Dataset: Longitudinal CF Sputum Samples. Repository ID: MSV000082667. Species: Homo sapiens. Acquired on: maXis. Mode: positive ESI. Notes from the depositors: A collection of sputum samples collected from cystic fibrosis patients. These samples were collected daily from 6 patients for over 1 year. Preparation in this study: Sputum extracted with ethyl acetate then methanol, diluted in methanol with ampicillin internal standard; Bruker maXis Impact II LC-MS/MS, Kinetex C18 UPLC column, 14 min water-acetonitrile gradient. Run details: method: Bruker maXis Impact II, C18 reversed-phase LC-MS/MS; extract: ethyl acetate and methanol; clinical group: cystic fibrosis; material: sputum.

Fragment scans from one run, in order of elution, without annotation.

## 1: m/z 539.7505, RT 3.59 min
492.234:9,483.224:10,471.277:9,415.229:13,411.223:14,381.663:11,381.165:13,345.163:14,298.140:15,295.165:15,286.175:44,278.124:11,277.162:9,276.134:9,251.146:12,249.158:10,243.132:17,240.133:10,229.157:14,226.118:10,223.156:13,215.141:28,214.119:10,211.142:16,205.098:41,201.127:14,188.072:100,183.149:18,169.099:9,166.086:10,159.092:22,136.079:10,129.104:11,120.083:24,118.090:11,86.101:13

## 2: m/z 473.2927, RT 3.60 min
470.226:12,468.362:14,447.264:11,446.258:78,415.193:10,413.218:10,359.190:10,326.178:12,300.153:13,282.142:16,248.162:16,245.185:20,243.135:34,241.081:11,233.165:46,231.171:17,229.153:14,229.115:21,225.121:10,215.140:57,211.140:10,201.126:29,200.137:13,199.186:16,183.115:11,181.097:11,175.104:10,173.128:23,159.094:16,136.075:17,132.102:20,129.106:12,120.082:100,110.075:12,87.105:9,86.100:12

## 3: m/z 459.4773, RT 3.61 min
446.210:11,441.203:15,432.196:11,400.157:18,382.185:17,312.142:12,285.131:20,284.149:10,283.141:29,282.122:10,245.179:13,245.126:13,238.125:10,237.124:100,235.118:72,231.171:16,229.155:9,229.120:24,228.137:13,215.137:11,207.126:30,201.122:46,200.141:29,193.103:10,187.105:11,166.064:28,159.093:14,147.116:23,136.078:86,130.089:34,129.102:20,121.087:13,120.083:77,110.074:95,84.084:17,84.049:12

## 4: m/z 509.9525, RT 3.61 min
509.948:52,504.278:21,386.176:28,378.131:19,359.154:16,350.131:14,280.169:19,279.171:42,278.126:18,277.116:31,270.181:15,263.142:27,261.160:15,235.108:30,231.096:27,231.061:35,229.152:26,226.116:17,215.141:15,213.161:24,203.104:28,203.065:29,202.128:16,201.124:53,186.123:32,185.164:56,185.058:22,173.130:28,166.086:14,141.105:19,136.076:18,129.105:41,121.088:20,120.084:100,104.059:15,86.100:17

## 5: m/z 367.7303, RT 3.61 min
356.169:5,348.205:5,323.181:4,322.180:6,306.153:14,296.187:6,288.150:5,268.179:5,258.087:5,251.145:5,245.119:7,237.096:5,236.120:21,235.119:100,225.196:7,225.101:5,221.127:5,219.089:6,212.098:5,212.033:6,209.104:21,207.123:11,185.128:4,183.158:4,174.128:6,173.130:21,169.084:5,166.061:15,162.104:6,157.133:13,143.089:5,130.065:11,120.084:26,110.075:23,103.061:5,86.101:16

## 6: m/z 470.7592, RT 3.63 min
447.261:23,446.260:78,428.251:11,374.212:5,349.203:15,348.190:7,330.179:5,282.144:17,264.134:5,261.159:15,249.160:7,248.161:18,245.184:5,243.132:14,234.169:12,233.165:72,231.170:11,230.148:12,215.138:26,211.143:12,207.112:13,201.123:16,200.141:5,199.108:12,197.125:8,183.148:12,173.128:20,171.115:14,147.114:8,136.078:15,130.087:7,129.103:12,121.088:12,120.083:100,110.076:5,86.102:17

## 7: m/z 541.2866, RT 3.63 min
532.282:9,528.243:13,482.745:6,445.202:6,438.225:9,419.240:7,389.697:11,387.226:6,316.186:15,300.150:5,298.136:14,287.178:11,286.176:100,252.149:7,251.151:27,244.134:6,243.131:8,231.110:7,229.151:8,223.158:16,215.138:7,211.143:6,201.124:8,189.123:5,188.071:7,187.148:6,185.130:6,170.104:5,169.099:41,159.094:11,141.103:9,136.077:5,129.104:9,120.082:17,118.089:8,110.074:6

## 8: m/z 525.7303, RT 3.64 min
525.734:35,520.283:15,517.707:14,509.705:13,509.207:12,508.707:21,468.710:14,460.199:20,444.171:16,389.234:17,362.102:27,312.092:14,301.129:23,284.101:20,276.041:34,273.133:100,263.136:13,260.196:51,258.138:14,256.107:34,245.074:14,243.170:15,240.137:34,229.150:17,215.141:14,201.124:29,199.086:40,170.067:14,169.079:21,159.094:48,142.062:13,130.069:28,129.105:43,120.086:16,104.055:14,86.099:15

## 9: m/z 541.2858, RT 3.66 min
528.246:14,483.252:5,445.204:11,438.725:5,438.222:5,435.200:15,417.238:4,417.204:4,399.199:5,398.705:6,390.194:6,389.698:11,388.221:4,387.220:11,376.695:4,360.156:4,316.189:8,306.160:7,298.140:14,287.178:16,286.175:100,252.150:8,251.150:27,231.112:6,229.150:4,229.117:4,223.156:23,189.124:6,170.101:5,169.098:43,159.093:6,141.104:19,136.080:9,120.084:10,110.075:6,102.060:6

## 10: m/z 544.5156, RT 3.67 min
503.759:15,488.282:20,439.731:11,437.198:11,436.205:20,435.201:100,417.247:14,386.181:22,329.162:14,316.185:23,306.156:35,304.160:11,298.140:16,289.131:14,287.180:14,286.176:58,269.125:17,258.115:11,251.150:35,251.113:10,223.155:14,201.089:14,186.124:11,173.093:11,169.097:29,160.097:13,159.093:78,157.135:22,143.082:12,141.102:13,136.079:28,120.083:12,110.073:14,102.059:23

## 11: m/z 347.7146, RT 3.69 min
345.165:4,344.171:24,325.197:5,307.208:4,302.159:28,299.146:5,285.139:4,268.175:11,252.153:19,251.149:100,250.163:11,242.156:9,239.133:4,237.135:4,235.158:5,234.121:8,233.141:25,224.158:13,223.156:79,207.135:4,203.138:6,178.134:32,176.109:5,166.068:4,160.045:9,157.133:12,138.067:5,136.078:18,135.118:4,132.105:13,120.083:22,111.075:4,110.074:61,98.070:4,86.101:18,84.048:8

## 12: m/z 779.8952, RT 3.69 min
779.891:100,778.361:19,778.107:11,777.932:10,777.872:7,777.411:28,776.882:11,776.420:10,776.384:11,770.446:8,762.975:10,733.839:7,720.399:7,716.357:12,711.881:7,686.966:8,666.322:8,655.380:7,648.313:8,636.367:7,604.825:8,594.988:8,573.777:7,550.779:7,504.243:22,476.222:8,454.155:7,389.197:8,370.179:10,365.156:8,311.112:7,296.109:7,280.129:13,279.132:30,203.070:9,132.104:11

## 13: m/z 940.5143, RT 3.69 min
940.506:100,938.940:9,938.401:7,937.637:11,937.401:9,869.218:8,849.422:7,848.631:6,848.358:9,827.296:7,818.789:6,811.749:7,808.413:6,760.380:7,741.340:8,680.360:6,663.359:6,612.251:7,541.169:7,508.233:7,505.303:7,487.224:8,446.264:17,439.255:8,424.048:7,415.240:6,359.176:8,352.156:6,285.117:8,263.146:8,245.086:10,229.150:10,226.162:6,204.087:10,197.130:7,84.110:7

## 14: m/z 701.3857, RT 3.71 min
701.387:100,699.420:13,699.348:12,699.299:6,698.999:8,698.328:7,696.380:10,696.046:8,684.368:7,640.045:6,623.306:6,587.320:10,586.263:6,553.302:7,525.243:9,513.259:9,490.268:6,474.179:6,470.257:9,431.250:6,426.194:8,385.233:10,377.180:8,376.180:9,360.155:8,325.184:7,277.132:7,271.140:21,263.137:7,254.053:7,247.144:10,229.157:15,217.145:7,215.137:7,136.077:7,116.071:6

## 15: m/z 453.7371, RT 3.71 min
452.230:26,451.234:30,429.235:17,418.239:18,417.246:61,412.148:15,405.225:14,401.230:19,399.228:23,386.167:32,373.237:15,343.161:29,314.151:15,288.206:33,281.111:27,267.148:13,254.163:30,237.137:25,230.075:90,229.154:45,215.144:15,213.051:26,212.067:14,203.100:17,202.082:59,201.125:48,197.133:31,185.057:21,184.073:46,174.131:35,173.129:100,159.096:16,157.064:21,129.104:14,120.084:71,86.100:41

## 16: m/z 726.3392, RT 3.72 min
726.339:100,724.364:2,723.928:2,722.910:2,722.382:3,718.834:2,717.834:4,698.273:2,613.345:2,601.268:2,593.782:2,585.256:2,558.252:2,477.208:2,475.246:2,474.286:2,429.199:4,423.222:3,373.169:5,358.149:3,357.149:2,339.206:2,316.110:2,294.182:5,290.111:3,277.151:3,276.035:2,258.140:3,254.064:3,244.129:5,240.132:4,229.155:3,226.120:3,213.160:4,185.167:3,129.104:15

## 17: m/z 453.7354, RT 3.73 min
452.232:21,451.225:77,418.246:11,417.245:80,401.231:12,399.231:12,386.169:18,343.164:19,304.159:19,302.170:13,298.136:21,288.203:29,286.152:11,285.130:13,284.117:16,281.112:42,277.116:13,271.173:21,263.102:12,254.159:24,251.111:13,231.081:17,230.077:100,229.158:13,215.143:11,213.052:17,202.081:58,201.124:28,185.059:33,184.072:42,174.130:23,173.129:64,167.044:11,157.063:14,143.046:12,120.082:43

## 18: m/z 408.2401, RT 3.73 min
408.246:34,402.227:47,392.266:22,384.200:40,373.229:53,367.243:32,366.191:23,352.202:30,351.694:50,351.215:28,337.212:21,332.174:34,326.170:65,302.162:40,293.155:22,270.159:24,263.138:32,259.164:41,254.164:100,252.138:35,238.132:25,237.128:49,236.117:22,229.154:24,228.132:22,212.134:27,201.118:23,187.106:22,185.104:23,183.147:30,182.080:27,169.146:31,127.084:21,120.085:60,110.076:21,86.098:24

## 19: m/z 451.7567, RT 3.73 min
433.219:11,418.243:11,417.244:64,401.228:12,399.228:13,386.168:14,384.198:10,358.175:10,351.698:16,343.157:24,309.104:13,304.162:10,298.137:14,288.203:28,281.112:33,277.119:13,271.174:15,269.122:14,254.162:27,249.126:16,238.119:11,231.084:11,230.077:76,229.153:16,202.081:54,201.124:38,185.057:23,184.072:47,175.120:19,173.129:100,167.046:18,166.087:11,143.046:14,132.105:12,120.083:43,86.100:22

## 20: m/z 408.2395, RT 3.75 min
401.227:44,384.197:31,373.229:18,367.248:22,351.693:22,349.237:22,342.688:13,340.695:15,332.206:18,327.198:14,326.169:66,323.254:12,306.225:14,306.187:17,302.167:22,293.161:19,285.149:17,260.200:15,259.162:13,255.159:17,254.161:100,242.183:24,237.136:38,212.142:13,205.119:13,197.129:17,195.118:18,183.149:43,155.080:15,136.075:16,129.102:52,120.079:32,119.088:14,118.088:13,86.101:15,84.084:12

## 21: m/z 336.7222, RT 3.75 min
328.283:5,328.213:11,327.213:58,326.226:21,322.110:4,310.191:16,309.194:6,300.220:23,299.218:100,282.190:22,271.174:7,268.169:7,265.165:5,255.105:5,240.169:5,232.162:4,231.152:8,223.156:5,215.135:5,214.129:31,208.127:7,202.052:5,197.163:4,197.104:19,186.137:9,183.148:4,170.113:8,169.108:28,155.081:9,150.109:4,132.109:12,127.087:8,121.086:5,112.090:5,97.081:5,86.100:22

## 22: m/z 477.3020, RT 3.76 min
469.239:17,468.251:18,462.694:17,459.264:12,416.183:14,401.184:14,397.214:21,383.209:14,364.215:17,351.122:13,308.196:19,307.672:15,284.163:14,284.122:44,263.143:26,229.162:31,227.174:63,219.150:27,217.139:13,215.138:24,211.137:14,203.137:13,201.127:22,200.188:24,199.182:100,197.134:14,187.090:13,185.126:13,184.157:14,173.126:16,167.116:16,136.077:25,126.073:12,120.082:43,116.074:12,86.101:28

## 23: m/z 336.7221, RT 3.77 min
328.228:14,327.216:46,326.229:11,317.096:7,310.185:15,300.223:19,299.217:100,296.194:6,283.196:10,282.192:19,268.170:8,257.120:6,233.153:7,231.158:6,226.169:5,215.142:8,214.130:37,201.124:5,197.165:5,197.102:56,187.209:6,170.117:7,169.107:41,157.111:12,155.084:9,154.102:8,143.118:16,142.129:5,132.104:11,131.072:7,130.088:5,120.082:13,115.091:5,112.088:5,110.073:7,86.102:15

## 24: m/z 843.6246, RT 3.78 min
843.624:100,841.416:4,841.349:4,840.493:3,839.613:6,834.347:4,831.330:3,828.336:4,816.208:4,776.341:5,774.355:4,771.107:4,738.858:4,728.282:3,724.704:3,724.416:4,723.057:4,643.260:4,622.826:3,611.437:3,514.241:3,501.170:8,460.241:4,459.247:12,455.242:3,416.227:6,291.183:3,229.156:4

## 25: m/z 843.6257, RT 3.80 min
843.626:100,841.404:5,841.358:3,840.450:3,839.877:4,839.170:3,836.391:3,832.384:3,812.292:3,774.350:6,756.322:3,753.825:3,749.705:3,675.294:3,644.259:11,643.262:23,600.220:3,573.229:4,572.221:25,502.188:4,501.181:20,473.192:5,459.252:5,388.096:5,242.156:3,217.114:3,158.049:3

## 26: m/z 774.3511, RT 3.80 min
771.422:4,756.336:5,644.247:7,643.253:22,574.221:6,573.224:18,572.219:86,563.222:4,554.208:4,542.321:4,503.185:5,502.189:19,501.182:97,483.171:5,474.192:11,473.189:33,455.178:9,389.104:8,388.095:100,360.100:6,343.198:3,342.090:5,316.163:3,300.160:4,274.179:4,273.071:28,245.114:3,231.061:33,203.139:4,203.065:9,186.129:3,185.054:4,159.090:4,158.043:4,132.107:5,86.101:11

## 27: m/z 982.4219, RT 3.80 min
982.421:100,896.413:7,872.380:21,866.390:7,861.868:21,861.635:18,861.387:37,861.188:10,861.129:22,860.876:8,843.875:9,843.102:7,834.366:11,833.422:10,833.358:36,817.339:7,816.344:8,799.292:7,798.302:8,705.326:18,704.327:15,649.235:9,643.269:9,633.303:7,591.238:9,576.263:16,572.221:8,542.288:16,489.249:7,463.179:8,445.239:7,407.158:27,392.125:9,369.136:7,280.128:8,258.110:13

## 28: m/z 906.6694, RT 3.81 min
904.494:10,903.510:5,902.516:6,902.399:5,901.421:5,899.891:5,872.119:4,870.689:4,865.399:5,862.636:10,862.386:19,862.133:47,861.887:76,861.755:7,861.637:91,861.532:5,861.388:100,861.129:100,860.884:43,851.570:4,851.239:4,844.906:5,844.397:4,844.130:7,843.884:14,843.668:7,843.620:14,843.376:9,843.137:6,829.873:6,775.346:6,663.795:4,661.294:4,550.750:6,231.169:5,187.105:5

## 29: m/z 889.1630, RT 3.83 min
889.164:2,887.479:4,887.391:3,887.236:2,886.461:3,885.996:2,885.912:3,882.730:2,882.190:3,871.904:2,870.393:2,862.142:2,861.397:5,857.690:2,857.624:3,853.101:2,844.887:5,844.703:2,844.615:13,844.375:28,844.130:67,844.059:4,843.875:82,843.723:3,843.623:95,843.374:100,843.192:5,843.123:45,791.287:2,761.113:2,660.330:2,658.338:2,356.219:3,330.163:2,318.175:2

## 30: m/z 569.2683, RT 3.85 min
567.513:11,538.243:11,521.241:17,502.238:13,485.218:14,459.221:11,425.781:11,340.267:14,328.185:12,295.157:18,277.118:12,267.131:15,265.119:20,264.134:12,257.142:16,237.124:100,235.115:24,229.153:32,229.117:24,228.134:22,215.139:37,213.159:13,211.143:17,201.118:11,194.101:11,187.141:13,185.164:17,166.086:15,159.090:27,136.075:15,131.117:14,129.106:12,120.085:31,118.089:14,110.073:16,101.073:18

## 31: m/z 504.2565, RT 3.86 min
451.221:12,437.724:5,433.223:6,417.241:9,400.195:5,397.202:9,365.174:5,344.156:6,329.145:20,288.199:7,279.168:15,278.152:15,271.177:11,263.138:7,230.077:13,229.148:8,229.118:14,228.134:11,215.141:7,214.120:18,202.128:15,201.123:100,186.125:12,186.089:5,169.134:5,169.096:8,159.096:7,156.100:6,147.115:17,138.099:5,136.077:16,132.106:5,129.103:7,120.084:9,104.057:6,86.101:12

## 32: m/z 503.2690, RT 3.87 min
503.264:10,500.950:8,484.746:9,451.229:16,417.239:10,416.196:7,414.242:6,400.209:8,397.205:25,392.177:6,379.199:9,365.180:12,330.152:6,329.145:25,304.152:6,298.140:10,288.204:9,279.170:11,278.152:19,271.173:8,268.146:7,245.184:7,242.150:6,230.077:7,229.119:10,215.139:7,214.120:12,201.124:100,197.092:11,186.125:11,169.097:10,147.116:7,136.077:25,120.083:23,104.064:7,86.101:16

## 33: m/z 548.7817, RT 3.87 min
500.251:6,499.740:3,499.244:5,490.779:3,450.239:3,419.212:4,418.718:14,418.215:32,417.713:100,409.201:3,408.707:9,404.224:4,385.186:4,369.186:3,344.182:5,325.143:4,322.188:4,285.140:4,284.136:10,274.116:3,263.136:14,256.143:11,236.145:8,235.144:38,229.153:9,229.117:4,215.142:4,211.147:3,183.150:3,173.133:3,170.058:3,159.093:7,136.077:38,125.073:5,120.084:4,118.087:3

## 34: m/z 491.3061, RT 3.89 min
486.257:32,483.785:12,479.345:14,469.370:19,468.359:48,468.235:13,452.371:13,428.209:17,420.755:12,397.207:11,390.236:20,383.275:31,363.716:16,355.284:12,315.134:42,310.182:18,285.124:14,284.124:100,256.133:14,254.156:13,253.160:12,245.097:19,244.092:60,235.106:12,215.135:19,215.106:15,204.141:13,203.139:83,201.118:14,197.129:22,173.129:18,155.083:28,132.105:14,120.083:11,102.058:50,86.100:47

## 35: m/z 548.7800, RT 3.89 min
499.743:6,499.239:9,463.181:6,450.241:10,433.208:9,418.718:8,418.216:33,417.714:100,389.213:6,386.166:5,355.273:7,344.178:7,320.124:8,300.195:5,286.172:6,286.117:5,284.137:13,270.177:5,264.137:6,263.140:21,256.147:9,235.142:57,230.155:6,229.151:23,199.178:8,191.122:6,189.122:7,181.099:8,174.068:5,159.092:14,136.078:54,132.105:6,129.103:7,125.073:7,110.074:6,86.102:7

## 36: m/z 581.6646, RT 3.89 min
581.667:100,575.979:23,557.374:15,546.267:14,532.295:14,529.430:10,514.285:11,498.609:12,497.357:18,496.362:30,487.255:13,487.232:13,486.254:11,482.308:10,434.750:12,390.735:15,390.251:21,350.153:14,284.121:28,263.138:11,233.146:28,230.125:11,227.123:11,226.121:13,215.140:19,203.137:31,201.132:11,199.180:11,197.135:15,188.069:15,186.124:20,166.087:10,145.062:10,132.104:14,129.106:19,120.067:11

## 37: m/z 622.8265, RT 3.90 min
620.353:4,619.799:4,613.817:4,540.005:6,458.230:9,457.230:49,439.222:7,429.230:14,411.231:6,393.207:5,392.209:3,378.230:5,359.158:12,358.158:100,344.141:4,342.195:5,340.148:15,330.166:3,265.155:9,263.142:5,246.075:7,245.076:46,233.158:9,229.115:5,228.132:5,215.138:7,214.167:6,213.159:8,201.124:5,183.153:4,173.128:8,173.095:4,166.087:11,132.102:6,120.085:8,86.101:8

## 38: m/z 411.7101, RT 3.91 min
407.678:8,386.253:8,382.172:11,373.208:13,372.187:53,354.172:12,342.961:11,335.134:16,326.184:30,315.171:21,315.122:8,310.157:12,282.114:8,271.148:10,269.159:11,268.151:9,264.147:20,263.139:57,257.162:17,255.140:13,225.143:8,187.091:21,183.158:8,170.058:25,169.100:14,166.086:49,164.070:10,160.077:9,159.093:100,149.063:10,132.084:11,130.066:25,129.104:13,129.065:9,121.086:13,120.083:48

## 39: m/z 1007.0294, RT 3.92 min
1007.029:100,1005.516:7,1004.731:3,1004.533:8,1003.539:3,1001.692:4,992.129:2,963.412:2,957.713:3,939.841:3,907.052:2,903.474:3,898.976:3,879.087:4,856.874:3,844.369:3,814.376:2,751.869:3,737.405:2,728.870:3,722.195:3,721.864:3,720.336:2,719.370:3,704.550:3,702.912:5,651.333:3,641.304:3,569.262:3,496.272:2,473.234:3,413.188:2,275.092:3,274.093:3,229.154:3,187.115:3

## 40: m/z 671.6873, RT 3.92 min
669.871:8,669.691:8,669.507:9,669.409:7,669.298:11,669.106:7,665.895:10,660.697:6,658.659:7,614.248:6,585.302:14,573.779:6,571.246:6,552.335:9,544.294:15,458.264:7,457.272:23,431.207:9,340.185:18,327.224:6,323.173:12,318.129:7,279.100:8,264.140:23,263.138:100,229.155:8,212.144:8,166.085:12,159.093:12,132.101:6,130.068:7,120.083:12
